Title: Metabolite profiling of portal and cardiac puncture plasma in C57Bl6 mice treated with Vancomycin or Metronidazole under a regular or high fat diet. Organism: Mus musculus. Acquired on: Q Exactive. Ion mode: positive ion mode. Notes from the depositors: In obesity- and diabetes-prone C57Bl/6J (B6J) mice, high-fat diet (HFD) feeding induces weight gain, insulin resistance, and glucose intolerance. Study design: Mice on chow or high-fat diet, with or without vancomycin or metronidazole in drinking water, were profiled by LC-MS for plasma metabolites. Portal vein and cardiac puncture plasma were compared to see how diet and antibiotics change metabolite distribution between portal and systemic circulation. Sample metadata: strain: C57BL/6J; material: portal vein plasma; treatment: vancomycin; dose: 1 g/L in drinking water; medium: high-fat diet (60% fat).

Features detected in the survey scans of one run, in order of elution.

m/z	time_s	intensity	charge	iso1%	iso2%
118.064	916	2.0e5	-	-	-
259.146	916	2.2e5	-	-	-
214.099	918	1.6e5	-	-	-
75.099	918	2.7e5	-	-	-
79.021	918	1.7e6	-	-	-
79.021	919	1.7e6	-	-	-
100.075	920	1.9e5	-	-	-
163.132	922	7.5e5	-	-	-
79.021	922	1.7e6	-	-	-
102.127	923	7.0e5	-	-	-
79.021	923	1.8e6	-	-	-
110.019	924	1.7e5	-	-	-
79.021	925	1.6e6	-	-	-
79.021	927	1.7e6	-	-	-
144.981	927	2.5e5	-	-	-
171.148	928	4.9e5	-	-	-
167.012	929	6.9e5	-	-	-
79.021	932	1.7e6	-	-	-
79.021	933	1.6e6	-	-	-
79.021	936	1.6e6	-	-	-
79.021	939	1.7e6	-	-	-
167.012	941	7.2e5	-	-	-
75.099	943	2.7e5	-	-	-
144.981	945	2.6e5	-	-	-
79.021	946	1.6e6	-	-	-
79.021	948	1.6e6	-	-	-
163.132	948	6.8e5	-	-	-
79.021	948	1.6e6	-	-	-
75.099	949	3.0e5	-	-	-
203.222	950	1.5e5	-	-	-
163.132	950	7.1e5	-	-	-
100.075	950	1.9e5	-	-	-
146.979	952	1.9e5	-	-	-
100.075	953	1.6e5	-	-	-
79.021	960	1.7e6	-	-	-
